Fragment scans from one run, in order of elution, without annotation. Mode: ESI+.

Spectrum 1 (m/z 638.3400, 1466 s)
```
337.0255|0.06
393.0896|0.13
394.0926|0.11
525.1841|0.10
526.1872|0.32
581.2472|0.12
582.2504|1.00
```

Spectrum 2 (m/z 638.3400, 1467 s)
```
527.2205|0.07
581.2911|0.12
582.3083|0.81
583.2908|1.00
621.2894|0.16
```

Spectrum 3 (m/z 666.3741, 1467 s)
```
271.2077|0.07
279.1165|0.08
335.1798|0.11
433.1573|0.05
453.1259|0.06
509.1891|0.38
565.2523|0.17
621.3149|1.00
```

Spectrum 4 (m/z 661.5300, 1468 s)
```
98.8740|0.04
104.9055|0.05
129.8906|0.04
169.0760|0.04
172.0795|0.06
189.0173|0.05
299.7601|0.05
343.3101|0.05
393.1838|1.00
394.1900|0.15
443.3922|0.06
455.1381|0.39
456.1383|0.09
523.2220|0.05
531.8846|0.05
605.2440|0.80
606.2468|0.25
```

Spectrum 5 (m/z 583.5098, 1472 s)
```
165.0328|0.07
241.0644|0.16
297.1273|0.53
353.1902|0.20
471.1354|0.17
527.1996|1.00
528.2033|0.11
```

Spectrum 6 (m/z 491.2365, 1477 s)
```
195.1425|0.04
212.2600|0.04
380.2744|0.04
396.3613|0.04
416.8954|0.09
419.3443|0.07
424.4498|0.04
428.4851|0.07
431.4233|0.06
435.1691|0.43
436.2839|0.04
438.9848|0.08
446.4273|0.08
455.3952|0.08
456.3658|0.26
473.5027|1.00
474.4762|0.60
482.8570|0.10
```

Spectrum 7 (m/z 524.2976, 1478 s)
```
184.1563|0.07
195.0995|0.14
280.1860|0.05
468.1830|0.05
469.1422|1.00
479.5168|0.04
494.2655|0.04
506.2524|0.62
507.4479|0.22
516.0788|0.05
```

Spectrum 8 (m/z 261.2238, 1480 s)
```
121.1060|0.06
135.0867|0.08
147.1003|0.07
149.1122|0.14
159.1604|0.04
161.0756|0.07
163.1359|0.14
173.1131|0.06
177.1407|0.08
233.2047|0.05
243.1971|1.00
```

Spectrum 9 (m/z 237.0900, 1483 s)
```
97.1021|0.04
116.9690|0.99
134.9796|0.14
152.9904|0.04
195.0378|1.00
219.2125|0.10
```

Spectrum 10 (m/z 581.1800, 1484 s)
```
117.0110|1.00
118.0143|0.24
119.0151|0.09
393.0894|0.07
435.1635|0.09
525.1838|0.25
551.1675|0.36
```

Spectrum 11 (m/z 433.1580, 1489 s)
```
215.1476|0.06
223.0754|0.07
244.9461|0.09
279.0429|0.25
320.9113|0.50
322.8901|0.15
335.1138|0.09
377.0573|1.00
415.2960|0.11
416.2625|0.06
```

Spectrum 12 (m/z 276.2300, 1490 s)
```
124.1171|0.10
152.0913|0.05
175.2278|0.05
217.2334|0.05
231.0800|0.07
241.2639|0.34
258.2884|0.27
259.1808|1.00
```

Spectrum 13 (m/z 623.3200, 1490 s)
```
147.1177|0.05
148.1214|0.02
189.1652|0.02
191.1080|0.02
244.9986|0.04
246.0045|0.01
295.1139|0.01
296.1130|0.02
321.0305|0.01
322.0350|0.01
377.0933|0.02
378.0968|0.04
379.1005|0.02
433.1570|0.11
434.1600|0.23
435.1627|0.16
623.3217|1.00
```

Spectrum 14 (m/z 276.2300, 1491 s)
```
124.1157|0.10
163.0900|0.04
231.2381|0.06
241.2373|0.17
258.2537|0.27
259.1808|1.00
```

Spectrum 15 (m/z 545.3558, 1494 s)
```
104.1080|0.45
105.1110|0.12
195.9392|0.05
246.9673|0.05
250.3027|0.05
277.9166|0.06
346.7004|0.05
485.2703|0.17
486.2708|1.00
540.4938|0.07
```

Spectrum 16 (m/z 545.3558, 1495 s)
```
393.2073|0.05
432.9768|0.05
477.3316|0.05
485.3072|0.18
486.2699|1.00
489.2629|0.09
499.4858|0.04
513.3953|0.06
527.4034|0.55
528.3530|0.06
533.8351|0.04
536.9794|0.07
```

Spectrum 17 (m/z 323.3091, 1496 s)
```
109.0632|0.05
149.0768|0.04
189.1706|0.05
209.0430|0.07
211.0879|0.05
221.1914|0.04
239.1852|0.04
251.3103|0.05
261.2369|0.05
263.2926|0.18
267.2499|0.09
277.3160|0.11
278.2438|0.84
281.2253|0.04
282.1378|0.05
287.2694|0.21
291.2217|0.19
293.3452|0.04
295.3470|0.04
305.2364|1.00
306.2004|0.12
```

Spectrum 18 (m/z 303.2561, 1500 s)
```
109.1233|0.05
177.1537|0.04
247.2111|0.05
257.2647|0.23
267.1839|0.04
285.2277|1.00
286.1233|0.07
```

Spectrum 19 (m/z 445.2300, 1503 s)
```
109.0826|0.05
155.0643|0.05
175.0683|0.13
225.0332|0.34
239.0349|1.00
240.0498|0.04
281.1650|0.09
337.2511|0.29
389.3247|0.06
427.3476|0.20
429.1298|0.19
```

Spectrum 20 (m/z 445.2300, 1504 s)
```
109.0236|0.06
155.0325|0.06
161.0892|0.04
175.0647|0.11
225.0731|0.31
239.0389|1.00
281.2261|0.10
337.2020|0.22
389.2331|0.06
427.3782|0.14
429.1188|0.17
```

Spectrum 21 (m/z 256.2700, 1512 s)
```
88.0692|0.09
126.1176|0.08
136.0498|0.06
144.1016|0.06
156.1803|0.05
157.0784|0.14
158.1375|0.12
164.1035|0.06
172.1063|0.06
185.2032|0.08
186.1393|0.06
196.1297|0.07
199.1239|0.09
200.2383|0.11
219.2561|0.05
220.2297|0.42
221.2130|0.42
224.1741|0.24
228.1372|0.05
237.1881|0.05
238.2095|0.91
239.1688|1.00
```

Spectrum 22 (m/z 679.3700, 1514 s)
```
223.0287|0.11
282.1144|0.12
291.3117|0.24
421.3016|0.11
433.3159|0.16
481.5635|0.11
489.2340|0.12
491.2723|0.13
507.6037|0.15
517.4277|0.15
556.2761|0.12
594.2912|0.15
616.2379|0.10
619.6765|0.13
621.2198|0.10
623.2368|1.00
635.5170|0.15
642.9081|0.17
643.5562|0.13
659.4819|0.19
661.3049|0.50
662.4547|0.96
```

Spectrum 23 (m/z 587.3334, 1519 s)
```
273.7546|0.09
285.2306|0.11
339.3648|0.33
341.3608|0.69
416.4457|0.10
457.3780|0.09
460.3610|0.20
480.8745|0.12
500.3853|0.14
511.3768|0.25
513.2840|0.11
524.4137|0.23
529.3843|1.00
531.4575|0.24
543.5684|0.10
551.2567|0.14
568.7569|0.22
569.5317|0.79
570.4601|0.38
576.1127|0.41
578.2482|0.21
578.9402|0.10
```

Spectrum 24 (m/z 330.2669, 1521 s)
```
175.0575|0.06
252.9956|0.14
254.0691|0.07
254.9883|0.11
312.3056|0.09
313.2466|1.00
```

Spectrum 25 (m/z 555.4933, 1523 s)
```
499.2316|0.10
520.5580|0.11
521.5461|0.20
537.4727|0.06
538.5170|1.00
539.5645|0.05
```

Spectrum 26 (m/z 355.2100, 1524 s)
```
95.0863|0.02
147.1180|0.02
149.0374|0.05
159.0219|0.44
167.0481|0.02
215.0848|0.49
219.2127|0.02
225.0689|0.02
237.2233|0.02
269.1325|0.02
283.2291|0.03
285.0121|0.07
301.2395|0.05
355.2058|1.00
```

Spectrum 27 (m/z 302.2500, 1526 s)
```
177.1429|0.05
185.2201|0.07
187.1002|0.04
192.0719|0.05
201.1413|0.04
204.0342|0.04
205.2482|0.12
214.0283|0.04
215.1843|0.07
227.0398|0.12
231.1685|0.09
239.1994|0.05
241.1958|0.11
246.1981|0.04
256.2089|0.05
267.2068|0.11
270.2867|0.07
273.1998|0.05
283.1941|0.10
284.2568|0.71
285.1945|1.00
293.1908|0.07
```

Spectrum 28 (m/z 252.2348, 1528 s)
```
109.0421|0.13
125.0937|0.04
125.9792|0.13
137.1135|0.05
140.0055|0.04
141.1014|0.05
148.1134|0.06
154.1767|0.06
167.1496|0.14
175.1369|0.08
179.1602|0.07
182.2225|0.10
195.0472|0.07
207.9712|0.06
210.1843|0.04
216.1676|0.26
220.1277|0.09
224.2447|0.07
233.2192|0.12
234.2105|1.00
235.2183|0.44
243.2141|0.44
```

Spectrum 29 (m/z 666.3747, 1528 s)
```
271.2076|0.06
279.1165|0.09
335.1796|0.11
433.1575|0.05
453.1262|0.08
509.1891|0.39
565.2520|0.16
621.3149|1.00
```

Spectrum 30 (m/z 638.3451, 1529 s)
```
337.0264|0.04
393.0897|0.09
394.0932|0.07
525.1840|0.10
526.1878|0.30
581.2479|0.13
582.2509|1.00
```

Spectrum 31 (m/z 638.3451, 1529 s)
```
581.3100|0.14
582.2579|1.00
583.2328|0.07
621.3011|0.11
```

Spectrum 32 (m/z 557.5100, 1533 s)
```
278.1969|0.24
297.1794|0.08
333.2162|0.07
351.1501|0.05
353.1916|0.08
445.2599|0.09
497.4856|0.20
499.1329|0.10
501.3008|0.30
502.0970|0.13
511.3759|0.06
512.3958|0.08
521.4139|0.06
522.4636|0.19
523.4902|0.16
527.3671|0.05
539.2859|0.20
540.4766|1.00
541.5625|0.11
542.5210|0.06
546.1263|0.09
548.8298|0.07
```

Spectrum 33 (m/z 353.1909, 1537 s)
```
83.0447|0.51
158.9406|0.25
211.0252|0.11
215.1101|0.21
223.0488|0.04
245.2297|0.07
263.1613|0.38
281.1731|1.00
297.1764|0.28
299.1772|0.09
335.2833|0.50
336.2542|0.28
```

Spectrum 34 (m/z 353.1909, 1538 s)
```
83.0817|0.50
159.0184|0.25
185.1468|0.05
197.1676|0.04
211.0865|0.11
215.0610|0.19
223.0985|0.04
245.2895|0.07
263.2414|0.40
281.2366|1.00
297.1329|0.27
299.2601|0.11
335.3211|0.49
336.3145|0.26
```

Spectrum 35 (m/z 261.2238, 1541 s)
```
121.1069|0.05
135.1148|0.08
147.1282|0.05
149.1022|0.13
159.1493|0.04
161.1115|0.07
163.1314|0.16
173.1426|0.07
177.1594|0.09
187.1573|0.06
243.2038|1.00
```

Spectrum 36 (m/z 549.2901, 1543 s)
```
117.0624|0.14
184.0255|0.10
185.0528|0.09
265.2954|0.09
311.3565|0.10
339.2890|0.09
461.0810|0.28
475.2191|0.10
476.3315|0.10
477.5641|0.17
489.3125|0.22
491.5281|0.48
492.5408|0.12
493.2500|0.57
513.1429|0.11
514.5622|0.10
519.3514|0.13
521.4165|0.14
524.5964|0.17
531.4815|1.00
532.5084|0.21
540.9852|0.21
```

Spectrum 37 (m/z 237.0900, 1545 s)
```
116.9689|0.73
134.9795|0.12
195.0376|1.00
```

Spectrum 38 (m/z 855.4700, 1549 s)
```
482.1145|0.13
614.1498|0.16
670.1783|0.74
726.2422|1.00
838.9536|0.05
```

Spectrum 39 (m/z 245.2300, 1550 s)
```
95.0207|0.08
121.0652|0.33
123.0611|0.15
133.0610|0.50
135.0605|0.28
137.0460|0.09
147.1051|0.63
149.1450|0.46
151.1512|0.10
161.1182|1.00
163.0890|0.54
175.1435|0.90
177.1963|0.14
189.1144|0.74
203.1365|0.37
217.1719|0.34
227.1919|0.09
```

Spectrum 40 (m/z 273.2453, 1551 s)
```
149.0179|0.08
159.1854|0.06
165.0803|0.06
173.1475|0.04
175.0160|0.07
177.1298|0.05
185.0382|0.05
189.1222|0.12
191.1097|0.05
199.1933|0.06
201.1843|0.14
203.2025|0.08
213.0964|0.06
215.0988|0.08
217.1271|0.27
229.2003|0.06
241.1100|0.12
245.1561|0.35
255.1235|1.00
256.3174|0.07
```

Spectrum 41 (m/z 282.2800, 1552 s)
```
247.2152|0.51
264.2503|0.08
265.2179|1.00
```

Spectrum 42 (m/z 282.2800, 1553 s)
```
247.2315|0.51
265.2619|1.00
```

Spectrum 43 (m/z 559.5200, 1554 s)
```
170.0480|0.11
219.1879|0.13
245.2589|0.12
263.3092|0.18
266.2804|0.12
278.1148|0.15
280.1228|0.73
318.2253|0.20
340.3668|0.11
427.3352|0.12
461.4681|0.17
483.3510|0.16
496.3449|0.28
499.3394|0.23
501.3184|0.20
503.3544|0.39
514.7386|0.14
524.4053|0.42
532.5253|0.16
541.4318|0.76
542.4428|1.00
550.4573|0.20
```

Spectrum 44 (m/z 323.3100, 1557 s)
```
109.1215|0.06
111.1290|0.05
151.0922|0.07
163.1878|0.05
165.1708|0.07
177.1816|0.05
207.2422|0.06
209.1648|0.06
217.1800|0.05
239.1912|0.08
253.2511|0.08
263.2901|0.07
267.1179|0.06
278.2422|1.00
287.3022|0.25
291.2959|0.05
295.3523|0.07
305.2604|0.85
306.3461|0.06
```

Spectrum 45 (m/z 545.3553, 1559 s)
```
265.0797|0.07
266.2324|0.09
292.3008|0.08
313.1003|0.05
317.0377|0.07
333.0565|0.06
415.3557|0.05
424.7201|0.06
433.2580|0.11
452.3430|0.07
458.1212|0.10
473.4465|0.12
482.4332|0.12
485.3105|0.11
486.2662|0.24
488.1777|0.08
489.1866|1.00
490.1144|0.07
510.5396|0.16
516.2056|0.09
527.3794|0.83
528.4176|0.51
```

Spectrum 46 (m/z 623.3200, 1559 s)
```
147.1179|0.06
148.1213|0.03
189.1655|0.02
190.1681|0.02
244.9989|0.06
246.0026|0.02
295.1110|0.01
296.1160|0.02
321.0306|0.02
322.0345|0.02
377.0932|0.03
378.0980|0.04
379.0980|0.02
433.1566|0.16
434.1601|0.30
435.1626|0.19
623.3211|1.00
```

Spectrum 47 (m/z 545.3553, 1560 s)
```
265.3026|0.08
266.2680|0.06
277.2883|0.06
338.1150|0.07
374.7538|0.09
409.4564|0.09
424.2827|0.10
481.4578|0.06
482.4722|0.15
485.3110|0.13
486.3065|0.07
488.0391|0.12
489.3079|1.00
499.3345|0.06
500.4330|0.09
501.7745|0.08
509.3354|0.16
510.4200|0.11
517.6737|0.08
527.3464|0.82
528.3455|0.43
536.8233|0.06
```

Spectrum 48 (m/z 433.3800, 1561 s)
```
154.0558|0.15
171.1013|0.39
244.9503|0.04
279.0758|0.07
320.9581|0.11
377.0779|0.24
381.3055|0.06
398.3592|0.33
399.3271|0.08
415.3896|0.05
416.3769|1.00
433.3750|0.15
```

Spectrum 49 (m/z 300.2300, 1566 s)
```
174.1990|0.18
225.2425|0.08
226.2074|0.07
240.2378|0.10
243.1508|0.07
244.2239|0.12
256.1773|0.05
264.2575|0.07
269.2155|0.04
281.3191|0.09
282.2729|1.00
283.1903|0.78
286.7447|0.06
```

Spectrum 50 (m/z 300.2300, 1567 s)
```
90.1171|0.09
102.1303|0.04
150.1860|0.04
152.1470|0.05
156.1426|0.20
228.2793|0.06
243.1400|0.17
244.2045|0.20
254.2220|0.10
255.2234|0.11
257.1179|0.08
268.1566|0.30
272.2959|0.28
281.2198|0.20
282.2471|1.00
283.2254|0.96
```

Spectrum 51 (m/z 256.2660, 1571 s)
```
97.1246|0.04
163.1805|0.06
164.2004|0.04
181.1806|0.05
182.1935|0.07
183.0952|0.12
184.0894|0.13
200.2509|0.04
201.1311|0.67
202.1435|1.00
220.2299|0.06
224.1999|0.06
228.1696|0.06
238.2345|0.35
239.1990|0.15
```

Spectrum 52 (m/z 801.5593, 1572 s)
```
203.1537|0.08
219.1036|1.00
559.9484|0.04
728.5247|0.07
783.9188|0.12
784.5635|0.27
```

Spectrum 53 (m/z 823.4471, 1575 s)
```
219.0939|0.20
544.2142|0.05
582.0814|0.17
638.2294|0.67
693.5430|0.19
694.2469|1.00
694.9976|0.06
750.2701|0.07
```

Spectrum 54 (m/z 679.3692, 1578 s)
```
181.0299|0.12
194.1801|0.21
328.0164|0.26
384.3459|0.14
460.2854|0.13
480.3308|0.19
535.8959|0.10
549.2703|0.12
585.0213|0.11
587.0800|0.10
603.3439|0.30
621.0726|0.18
621.9623|0.20
623.4365|0.39
633.3632|0.15
634.3494|0.14
637.1042|0.20
641.7230|0.25
643.0451|0.24
645.2374|0.19
647.2822|0.23
662.3871|1.00
```

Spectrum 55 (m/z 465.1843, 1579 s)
```
213.0325|0.26
259.0152|1.00
409.0971|0.30
```

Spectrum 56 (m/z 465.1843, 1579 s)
```
213.0424|0.26
258.9878|1.00
409.1398|0.31
```

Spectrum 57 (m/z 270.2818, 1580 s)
```
158.0869|1.00
238.2106|0.05
252.2330|0.10
```

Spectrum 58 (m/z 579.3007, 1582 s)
```
433.2130|0.11
465.1767|0.48
521.3029|0.19
523.2043|0.49
549.1739|1.00
561.6068|0.05
```

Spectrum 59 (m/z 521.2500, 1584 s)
```
195.0430|0.67
271.1479|0.13
465.1837|0.92
521.2463|1.00
```

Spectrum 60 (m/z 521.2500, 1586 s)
```
195.0018|0.08
280.2263|0.09
449.5046|0.06
465.1807|1.00
466.1583|0.11
503.3694|0.08
504.4268|0.08
```

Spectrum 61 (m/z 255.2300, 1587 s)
```
123.1483|0.04
163.1710|0.04
181.0979|0.07
183.2055|0.17
185.2164|0.06
199.2521|0.04
201.2406|1.00
220.2217|0.27
237.2100|0.56
238.2364|0.49
```

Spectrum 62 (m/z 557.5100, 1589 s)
```
233.2663|0.05
261.3001|0.16
272.1826|0.05
278.2954|0.73
280.3411|0.27
390.1283|0.04
418.0671|0.06
433.4249|0.09
499.2958|0.07
501.2872|0.19
502.4959|0.04
512.9852|0.10
522.5087|0.18
523.5345|0.14
538.9250|0.04
539.5713|0.28
540.5093|1.00
541.3273|0.06
549.1286|0.18
```

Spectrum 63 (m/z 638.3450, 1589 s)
```
337.0259|0.06
393.0897|0.11
394.0933|0.08
525.1846|0.10
526.1877|0.31
581.2473|0.15
582.2510|1.00
```

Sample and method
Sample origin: Mus musculus
Acquired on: LTQ Orbitrap Velos
Preparation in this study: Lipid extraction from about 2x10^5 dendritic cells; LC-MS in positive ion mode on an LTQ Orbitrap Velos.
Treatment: mock inoculum
Material: dendritic cells
Time: 4 h
Method: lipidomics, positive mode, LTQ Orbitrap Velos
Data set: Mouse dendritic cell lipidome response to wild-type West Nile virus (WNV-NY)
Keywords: omics, proteomics, West Nile virus
